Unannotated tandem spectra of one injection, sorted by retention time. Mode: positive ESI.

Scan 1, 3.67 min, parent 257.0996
106.064;13,
120.080;7,
129.054;10,
129.070;7,
129.100;17,
130.064;14,
149.070;23,
154.063;7,
155.070;7,
156.078;11,
171.022;7,
171.058;9,
173.094;28,
183.091;26,
186.102;8,
198.104;13,
214.133;34,
215.136;7,
227.129;14,
242.129;33,
255.120;8,
257.101;100

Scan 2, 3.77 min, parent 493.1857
116.070;2,
120.080;2,
171.060;1,
215.086;1,
257.099;100,
258.102;12,
259.076;21,
260.079;2,
263.139;3

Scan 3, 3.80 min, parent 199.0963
95.047;29,
96.043;38,
97.075;25,
98.059;80,
103.053;45,
104.047;30,
106.064;25,
110.094;28,
111.043;83,
113.085;25,
116.047;25,
116.975;43,
117.055;28,
120.079;24,
124.111;57,
135.091;37,
142.014;30,
153.065;28,
154.072;100,
155.085;25,
169.133;27,
197.128;25

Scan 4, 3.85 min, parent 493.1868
116.070;2,
120.080;2,
171.060;1,
215.086;1,
257.099;100,
258.103;12,
259.076;24,
260.079;2,
263.140;3

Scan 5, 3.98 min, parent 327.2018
103.053;6,
105.069;4,
110.070;51,
111.073;4,
116.048;5,
119.049;7,
120.079;19,
129.102;6,
132.080;6,
136.075;24,
143.061;6,
144.044;100,
145.047;7,
152.055;8,
156.077;31,
157.081;4,
165.103;12,
174.055;12,
214.061;5,
215.139;50,
216.143;5,
283.118;4

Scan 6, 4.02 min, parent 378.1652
99.042;6,
103.052;8,
114.090;25,
120.080;35,
125.070;14,
129.102;11,
166.085;8,
167.082;6,
172.087;27,
185.092;68,
198.066;19,
200.080;7,
213.086;16,
216.075;9,
227.117;6,
243.087;100,
244.091;18,
259.164;7,
263.138;44,
301.118;19,
343.130;9,
359.132;6

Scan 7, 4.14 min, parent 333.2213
98.022;38,
105.068;14,
106.072;14,
116.068;14,
120.010;23,
120.080;23,
130.064;35,
132.043;76,
134.059;14,
136.061;23,
136.074;22,
137.077;21,
141.995;17,
143.005;14,
144.044;22,
155.061;21,
169.992;79,
172.038;100,
173.031;20,
188.001;56,
188.093;43,
213.049;81

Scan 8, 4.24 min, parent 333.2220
100.074;32,
107.059;37,
120.080;100,
129.101;44,
130.063;92,
132.044;74,
136.075;49,
144.045;45,
155.063;34,
156.101;27,
159.092;52,
169.990;46,
170.062;29,
172.039;61,
173.068;27,
175.121;44,
188.001;45,
188.094;87,
207.110;28,
213.049;85,
275.093;35,
301.072;29

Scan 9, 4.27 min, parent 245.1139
98.059;4,
103.053;17,
105.069;100,
106.072;11,
109.100;3,
115.054;3,
116.048;6,
120.081;7,
122.095;7,
130.065;11,
136.075;3,
143.060;28,
144.044;6,
154.070;3,
156.066;3,
158.060;3,
165.100;3,
183.090;4,
185.106;3,
198.082;3,
198.110;3,
201.049;13

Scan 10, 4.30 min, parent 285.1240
95.022;32,
103.052;31,
105.069;44,
109.076;20,
110.070;20,
114.054;27,
115.053;20,
120.080;40,
129.101;17,
130.064;42,
142.065;17,
144.081;18,
151.124;22,
170.060;31,
174.086;25,
196.087;22,
236.117;32,
238.127;17,
270.053;18,
282.123;100,
283.126;18,
283.148;21

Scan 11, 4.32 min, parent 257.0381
103.054;18,
106.064;7,
116.049;10,
117.056;10,
118.063;11,
120.080;11,
121.074;10,
128.052;6,
129.069;11,
130.065;20,
144.044;100,
154.065;10,
155.060;7,
156.081;14,
161.108;14,
183.093;38,
187.123;16,
189.138;12,
207.115;12,
213.103;9,
227.117;9,
235.145;11

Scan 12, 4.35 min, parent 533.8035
104.052;88,
111.042;45,
112.086;42,
116.070;74,
120.080;49,
129.106;42,
158.094;44,
159.091;39,
199.072;39,
201.122;100,
213.087;40,
217.081;40,
268.139;42,
297.128;83,
300.154;42,
302.152;58,
327.166;60,
344.155;40,
388.734;42,
439.748;43,
443.174;42,
530.277;82

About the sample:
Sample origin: Photorhabdus or Xenorhabdus
Mass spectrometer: impact
Preparation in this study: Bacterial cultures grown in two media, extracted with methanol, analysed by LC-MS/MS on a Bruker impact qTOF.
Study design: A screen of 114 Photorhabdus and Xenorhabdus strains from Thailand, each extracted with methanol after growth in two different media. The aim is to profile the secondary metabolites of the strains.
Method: Bruker impact qTOF LC-MS/MS
Material: bacterial culture extract
Extract: methanol
Project: PhotoXeno Thai screen
Tags: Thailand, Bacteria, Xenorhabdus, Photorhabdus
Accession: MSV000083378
